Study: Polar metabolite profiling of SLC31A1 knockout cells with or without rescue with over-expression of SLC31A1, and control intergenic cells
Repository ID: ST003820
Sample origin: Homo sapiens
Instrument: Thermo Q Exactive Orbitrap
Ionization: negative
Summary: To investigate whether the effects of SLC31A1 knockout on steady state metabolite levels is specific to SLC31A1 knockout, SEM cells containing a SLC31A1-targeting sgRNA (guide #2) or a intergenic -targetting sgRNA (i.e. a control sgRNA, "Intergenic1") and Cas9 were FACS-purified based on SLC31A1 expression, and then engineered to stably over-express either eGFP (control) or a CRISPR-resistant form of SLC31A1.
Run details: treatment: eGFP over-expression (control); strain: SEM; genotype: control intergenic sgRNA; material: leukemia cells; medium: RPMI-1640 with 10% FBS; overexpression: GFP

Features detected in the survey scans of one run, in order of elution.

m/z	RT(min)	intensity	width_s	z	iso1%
292.036	11.86	3.0e5	6	-	-
424.042	11.88	4.0e5	8	-	-
349.022	11.88	3.4e5	8	-	-
351.019	11.88	3.2e5	8	-	-
363.003	11.88	3.2e5	8	1	30
100.988	11.89	2.7e6	11	-	-
425.038	11.89	2.1e6	7	1	12
99.009	11.89	1.4e6	10	-	-
303.916	11.89	8.7e5	6	-	-
166.975	11.89	6.3e5	13	-	-
393.012	11.89	6.1e5	12	-	-
193.035	11.89	5.4e5	15	-	-
232.010	11.89	5.3e5	32	-	-
370.992	11.89	3.5e5	6	-	-
170.994	11.89	2.9e5	11	-	-
381.012	11.89	2.9e5	4	-	-
319.011	11.89	2.7e5	11	-	-
284.990	11.91	9.9e5	15	-	-
305.069	11.91	3.6e5	11	-	-
117.019	11.92	3.6e6	13	-	-
198.934	11.92	1.6e6	13	-	-
100.933	11.92	1.6e6	6	-	-
611.145	11.92	1.4e6	12	1	22
241.916	11.92	7.4e5	10	-	-
333.927	11.92	6.8e5	12	-	-
381.029	11.92	5.9e5	8	1	20
143.015	11.92	4.7e5	14	-	-
163.113	11.92	3.2e5	277	-	-
228.944	11.92	3.1e5	10	-	-
396.047	11.93	1.6e6	9	-	-
303.999	11.93	3.4e5	9	-	-
89.991	11.94	1.7e6	6	-	-
205.016	11.94	1.5e6	18	-	-
280.961	11.94	7.4e5	11	-	-
323.043	11.94	7.3e5	9	1	11
245.994	11.94	7.3e5	8	-	-
290.997	11.94	4.5e5	10	-	-
427.054	11.94	4.2e5	9	1	20
158.009	11.94	3.7e5	14	-	-
204.020	11.94	3.7e5	13	-	-
411.039	11.94	3.1e5	7	-	-
197.994	11.94	2.7e5	6	-	-
304.996	11.96	1.2e6	10	-	-
617.153	11.96	9.2e5	11	1	28
246.990	11.97	3.0e6	9	-	-
263.021	11.97	1.1e6	13	1	12
310.971	11.97	9.1e5	11	-	-
245.011	11.97	4.5e5	9	-	-
411.023	11.97	2.9e5	15	-	-
588.076	12.00	6.0e5	11	1	17
128.968	12.00	5.5e5	13	-	-
215.000	12.00	5.1e5	10	-	-
161.026	12.00	4.1e5	18	-	-
186.969	12.00	3.0e5	6	-	-
320.007	12.00	2.9e5	12	-	-
388.949	12.02	6.1e5	10	-	-
334.022	12.02	4.1e5	10	-	-
308.072	12.02	2.7e5	11	-	-
204.980	12.02	3.1e6	10	-	-
155.916	12.02	1.7e6	16	-	-
110.970	12.02	1.3e6	13	-	-
221.939	12.02	1.3e6	9	-	-
200.965	12.02	1.0e6	14	-	-
510.957	12.02	9.8e5	3	1	20
131.999	12.02	9.1e5	11	-	-
232.015	12.02	8.9e5	9	-	-
300.914	12.02	8.1e5	10	-	-
203.983	12.02	7.8e5	10	-	-
226.932	12.02	7.8e5	9	-	-
114.984	12.02	7.0e5	13	-	-
320.991	12.02	5.5e5	9	-	-
292.961	12.02	4.9e5	8	-	-
203.000	12.02	4.9e5	11	-	-
202.941	12.02	4.0e5	10	-	-
236.969	12.02	3.5e5	8	-	-
244.895	12.02	3.3e5	12	-	-
234.014	12.02	3.3e5	8	-	-
173.926	12.02	3.1e5	16	-	-
422.039	12.02	2.9e5	9	-	-
312.943	12.02	2.8e5	10	-	-
299.916	12.04	1.5e6	8	1	25
264.946	12.04	1.2e6	10	-	-
261.006	12.04	3.7e5	13	-	-
263.950	12.04	2.8e5	10	-	-
100.934	12.05	2.5e6	15	-	-
376.894	12.05	2.4e6	9	1	16
243.895	12.05	2.3e6	13	-	-
594.927	12.05	1.6e6	10	1	27
88.991	12.05	1.2e6	8	-	-
281.961	12.05	1.2e6	10	-	-
99.926	12.05	8.2e5	16	-	-
230.995	12.05	3.5e5	11	-	-
149.954	12.05	3.5e5	11	-	-
88.966	12.05	3.4e5	13	-	-
380.974	12.05	3.2e5	11	-	-
89.010	12.05	3.1e5	10	-	-
101.934	12.05	2.8e5	19	-	-
290.947	12.08	1.2e6	13	-	-
192.962	12.08	1.1e6	13	-	-
115.921	12.08	8.6e5	16	-	-
188.913	12.08	6.7e5	18	-	-
211.972	12.08	5.1e5	15	-	-
332.007	12.08	5.0e5	8	-	-
392.904	12.08	4.7e5	13	1	17
272.936	12.08	4.2e5	13	-	-
493.947	12.08	3.8e5	6	2	61
522.942	12.08	3.4e5	12	-	-
261.073	12.08	3.4e5	10	-	-
313.950	12.08	3.2e5	14	-	-
302.980	12.08	2.9e5	8	-	-
160.025	12.08	2.6e5	32	-	-
366.927	12.10	2.8e6	10	1	23
209.976	12.10	2.6e6	15	-	-
251.962	12.10	2.5e6	11	2	21
289.949	12.10	1.9e6	11	1	22
269.943	12.10	1.9e6	10	-	-
348.917	12.10	1.3e6	10	1	20
234.025	12.10	1.1e6	13	-	-
138.988	12.10	9.7e5	19	-	-
304.924	12.10	9.4e5	24	-	-
198.954	12.10	8.3e5	339	-	-
271.938	12.10	7.8e5	10	1	18
365.931	12.10	7.1e5	10	-	-
398.968	12.10	5.6e5	10	-	-
588.935	12.10	5.4e5	10	1	25
111.020	12.10	4.9e5	19	-	-
616.907	12.10	4.8e5	7	-	-
347.920	12.10	3.3e5	11	-	-
292.887	12.10	3.1e5	11	-	-
197.958	12.10	2.8e5	32	-	-
389.986	12.10	2.6e5	13	-	-
314.946	12.12	7.0e5	13	1	13
252.960	12.12	3.2e5	10	-	-
402.995	12.13	1.4e6	12	-	-
470.901	12.13	2.7e5	8	1	24
105.019	12.16	2.5e6	6	-	-
351.038	12.16	2.0e6	14	1	13
442.018	12.16	1.2e6	13	-	-
369.048	12.16	5.8e5	19	1	15
350.041	12.16	5.0e5	15	-	-
103.004	12.16	4.7e5	45	-	-
392.924	12.16	4.0e5	11	-	-
170.939	12.16	3.8e5	27	-	-
194.941	12.16	3.5e5	8	-	-
272.919	12.16	3.4e5	7	-	-
287.005	12.16	3.1e5	11	-	-
133.014	12.18	3.3e6	40	-	-
171.910	12.18	1.7e6	11	-	-
98.956	12.18	2.8e5	8	-	-
194.927	12.21	2.6e6	8	-	-
196.885	12.21	2.0e6	8	-	-
193.035	12.21	8.0e5	11	-	-
252.915	12.21	7.2e5	6	-	-
302.966	12.21	6.3e5	8	-	-
197.996	12.21	4.7e5	15	-	-
345.927	12.21	3.4e5	10	1	26
251.867	12.21	3.2e5	7	-	-
340.999	12.21	3.1e5	10	-	-
279.036	12.21	3.1e5	28	-	-
174.937	12.21	3.0e5	8	-	-
197.886	12.21	2.7e5	8	-	-
135.030	12.24	3.5e6	11	-	-
494.891	12.24	2.8e6	5	1	24
338.989	12.24	2.0e6	15	-	-
138.020	12.24	1.8e6	15	-	-
337.022	12.24	1.3e6	3	-	-
367.032	12.24	1.1e6	3	-	-
231.015	12.24	1.0e6	11	-	-
257.982	12.24	9.8e5	5	-	-
277.001	12.24	8.8e5	3	-	-
307.989	12.24	7.6e5	57	-	-
197.977	12.24	7.3e5	19	-	-
395.027	12.24	6.6e5	3	-	-
397.963	12.24	5.8e5	6	-	-
138.971	12.24	5.1e5	11	-	-
232.925	12.24	5.0e5	3	-	-
153.991	12.24	4.9e5	6	-	-
170.993	12.24	4.6e5	10	-	-
379.033	12.24	4.2e5	5	-	-
245.971	12.24	3.8e5	12	-	-
216.909	12.24	3.6e5	10	-	-
304.996	12.24	3.5e5	3	-	-
394.938	12.24	3.3e5	5	-	-
394.992	12.24	3.0e5	15	-	-
349.022	12.24	2.9e5	4	-	-
290.968	12.26	4.1e5	13	-	-
85.030	12.26	8.7e5	13	-	-
153.990	12.26	5.2e5	13	-	-
191.010	12.26	4.8e5	6	-	-
118.942	12.26	4.1e5	11	-	-
293.997	12.28	1.8e6	14	-	-
184.955	12.29	5.4e5	13	-	-
221.030	12.29	3.0e5	11	-	-
80.965	12.32	1.2e6	89	-	-
197.996	12.32	6.7e5	15	-	-
142.015	12.32	4.1e5	19	-	-
371.975	12.35	2.7e6	13	-	-
177.004	12.35	1.5e6	21	-	-
450.949	12.35	1.1e6	13	-	-
186.004	12.35	6.2e5	16	-	-
191.011	12.35	4.5e5	15	-	-
166.054	12.35	3.9e5	19	-	-
449.952	12.35	3.9e5	10	-	-
216.992	12.35	2.6e5	339	-	-
280.978	12.37	7.6e5	21	-	-
175.025	12.37	4.0e5	18	-	-
204.051	12.37	3.4e5	11	-	-
205.035	12.40	8.6e5	15	-	-
521.958	12.40	4.4e5	13	1	23
396.970	12.40	3.4e5	11	-	-
402.011	12.40	2.8e5	11	-	-
310.988	12.43	3.3e6	13	1	7
207.014	12.43	2.6e6	13	1	10
163.025	12.43	2.1e6	13	-	-
503.946	12.43	1.3e6	13	1	21
143.916	12.43	3.5e5	26	-	-
198.004	12.43	2.9e5	5	-	-
503.961	12.43	2.8e5	11	-	-
358.955	12.45	7.1e5	18	1	14
388.966	12.45	2.4e6	11	1	16
116.983	12.45	2.3e6	21	-	-
249.025	12.45	1.8e6	12	1	9
251.470	12.45	1.7e6	13	2	24
96.977	12.45	1.2e6	8	-	-
309.992	12.45	7.7e5	11	-	-
387.970	12.45	6.4e5	10	-	-
604.071	12.45	4.3e5	13	-	-
369.000	12.45	4.0e5	13	-	-
289.029	12.45	3.7e5	366	-	-
138.986	12.45	2.6e5	28	-	-
321.046	12.50	3.1e5	13	-	-
337.041	12.51	1.8e6	13	1	13
791.941	12.51	3.8e5	41	-	-
233.030	12.51	3.5e5	36	-	-
295.885	12.51	3.0e5	33	-	-
105.019	12.54	1.6e6	8	-	-
426.937	12.54	1.4e6	54	1	17
215.020	12.54	1.3e6	18	1	9
248.041	12.54	8.7e5	19	-	-
153.991	12.54	6.8e5	8	-	-
792.936	12.54	3.7e5	37	-	-
166.054	12.54	3.1e5	8	-	-
113.024	12.54	3.1e5	16	-	-
116.983	12.56	3.4e6	6	-	-
138.020	12.56	2.1e6	36	-	-
197.977	12.56	8.8e5	29	-	-
270.889	12.56	5.4e5	29	-	-
197.974	12.56	3.6e5	11	-	-
201.004	12.56	2.7e5	13	-	-
304.079	12.58	6.9e5	9	-	-
76.970	12.59	2.5e6	18	-	-
96.977	12.59	1.1e6	10	-	-
154.003	12.59	5.6e5	10	-	-
117.929	12.59	5.1e5	37	-	-
168.984	12.59	3.5e5	76	-	-
94.984	12.59	2.9e5	13	-	-
196.903	12.62	6.6e5	31	-	-
307.031	12.62	3.6e5	32	1	16
273.883	12.64	1.9e6	29	1	7
245.039	12.64	8.4e5	467	1	21
237.025	12.64	3.0e5	9	-	-
138.988	12.64	2.8e5	54	-	-
195.906	12.67	2.5e6	31	-	-
197.996	12.67	9.1e5	11	-	-
351.860	12.67	3.8e5	24	-	-
277.020	12.67	3.3e5	14	-	-
198.004	12.67	2.8e5	24	-	-
192.911	12.70	9.0e5	31	-	-
229.959	12.70	4.7e5	38	-	-
350.861	12.72	1.3e6	29	-	-
274.881	12.72	8.1e5	29	1	8
458.903	12.75	3.6e6	36	1	16
76.970	12.75	2.6e6	15	-	-
153.990	12.75	1.0e6	28	-	-
154.996	12.75	8.5e5	29	-	-
198.986	12.75	8.4e5	42	-	-
122.991	12.75	6.3e5	70	-	-
299.908	12.75	4.3e5	24	-	-
259.984	12.75	4.3e5	6	-	-
139.015	12.75	3.5e5	39	-	-
656.889	12.75	3.3e5	34	-	-
394.938	12.75	2.9e5	42	-	-
108.004	12.78	2.6e6	41	1	7
154.965	12.78	1.6e6	13	-	-
197.978	12.78	1.4e6	31	-	-
153.990	12.78	9.5e5	16	-	-
289.020	12.78	6.5e5	11	1	14
183.005	12.78	6.5e5	11	-	-
154.002	12.78	5.0e5	15	-	-
151.994	12.81	1.1e6	37	-	-
136.994	12.83	1.2e6	39	-	-
298.913	12.83	1.2e6	39	1	11
125.007	12.83	1.2e6	42	-	-
295.917	12.83	4.3e5	37	1	14
154.993	12.83	3.6e5	34	-	-
281.052	12.83	3.0e5	9	-	-
197.003	12.83	2.6e5	34	-	-
107.999	12.86	1.3e6	37	-	-
219.014	12.86	9.5e5	13	-	-
154.003	12.86	7.5e5	16	-	-
219.968	12.86	7.3e5	31	-	-
108.992	12.86	7.2e5	32	-	-
135.986	12.86	6.9e5	31	-	-
197.911	12.86	3.3e5	15	-	-
322.980	12.86	2.7e5	31	-	-
153.946	12.86	2.7e5	21	-	-
95.980	12.89	1.8e6	21	-	-
197.996	12.89	1.0e6	15	-	-
201.004	12.89	3.8e5	11	-	-
197.958	12.89	2.9e5	243	-	-
168.012	12.89	2.7e5	67	-	-
137.036	12.91	5.7e5	349	-	-
110.991	12.91	5.6e5	54	-	-
198.001	12.91	2.9e5	31	-	-
76.970	12.94	2.6e6	7	-	-
337.041	12.94	1.4e6	10	1	15
96.977	12.94	1.0e6	7	-	-
388.945	12.94	4.0e5	31	-	-
295.031	12.97	1.1e6	13	1	11
117.986	13.00	1.1e6	8	-	-
512.956	13.02	1.2e6	21	-	-
189.004	13.05	1.7e6	11	1	10
543.952	13.08	2.6e6	15	1	27
271.473	13.08	7.8e5	14	2	28
265.020	13.08	6.8e5	12	-	-
172.918	13.08	4.6e5	20	-	-
100.934	13.08	4.5e5	21	-	-
442.018	13.08	3.1e5	12	1	12
579.028	13.10	4.6e5	12	1	22
116.978	13.10	3.3e5	13	-	-
138.965	13.13	3.2e5	20	-	-
247.009	13.16	2.1e6	12	1	10
256.955	13.16	6.2e5	16	-	-
118.987	13.16	4.5e5	26	-	-
72.993	13.16	3.3e5	33	-	-
138.020	13.27	1.8e6	109	-	-
95.980	13.27	1.7e6	21	-	-
321.966	13.27	3.7e5	23	-	-
313.998	13.30	3.7e5	13	1	15
95.980	13.38	1.8e6	28	-	-
163.025	13.38	5.2e5	16	-	-
225.999	13.38	3.4e5	14	-	-
232.925	13.40	5.9e5	24	-	-
231.015	13.43	9.0e5	11	-	-
159.030	13.43	6.7e5	13	-	-
261.025	13.43	3.5e5	12	-	-
213.004	13.46	4.6e5	11	-	-
247.010	13.49	1.1e6	11	-	-
204.999	13.49	5.5e5	18	-	-
313.004	13.49	4.8e5	67	-	-
135.030	13.51	1.9e6	47	-	-
105.019	13.51	1.9e6	11	-	-
304.031	13.54	4.2e5	19	1	17
360.971	13.54	4.2e5	78	1	11
281.997	13.54	3.1e5	60	-	-
336.899	13.54	2.7e5	198	-	-
145.098	13.57	3.6e5	18	-	-
96.977	13.59	1.3e6	119	-	-
282.993	13.59	1.1e6	65	1	6
201.999	13.59	7.2e5	13	1	12
130.015	13.59	5.5e5	13	-	-
301.020	13.59	4.7e5	15	-	-
161.009	13.59	4.0e5	29	-	-
153.112	13.62	4.6e5	18	-	-
215.997	13.65	3.6e5	21	-	-
277.020	13.68	6.7e5	17	1	14
173.009	13.68	3.4e5	24	-	-
110.025	13.70	8.0e5	8	-	-
216.051	13.70	7.8e5	13	-	-
289.020	13.70	5.3e5	34	-	-
284.041	13.70	5.1e5	12	1	18
503.016	13.70	3.9e5	12	-	-
663.115	13.70	3.6e5	9	1	29
423.040	13.73	4.0e5	11	-	-
328.048	13.73	3.6e5	10	-	-
417.994	13.73	2.7e5	10	1	18
502.014	13.75	1.7e6	14	-	-
342.044	13.76	2.1e6	13	-	-
424.036	13.76	1.7e6	13	-	-
364.026	13.76	7.1e5	13	1	9
501.018	13.76	4.8e5	13	-	-
287.005	13.76	4.8e5	11	1	13
159.527	13.76	3.9e5	13	-	-
320.047	13.76	3.0e5	11	-	-
115.999	13.76	2.9e5	13	-	-
80.965	13.78	1.2e6	73	-	-
94.983	13.78	3.2e5	24	-	-
165.019	13.84	2.7e5	310	-	-
139.975	13.89	3.7e5	18	-	-
105.019	13.92	1.4e6	7	-	-
259.009	13.92	6.4e5	16	1	13
105.019	14.03	1.4e6	6	-	-
135.030	14.08	1.7e6	57	-	-
131.083	14.11	2.0e6	19	-	-
313.931	14.11	5.7e5	19	-	-
235.954	14.11	5.6e5	21	-	-
288.950	14.11	3.2e5	66	-	-
105.019	14.13	1.5e6	6	-	-
369.198	14.13	5.9e5	13	1	14
237.124	14.13	5.8e5	312	-	-
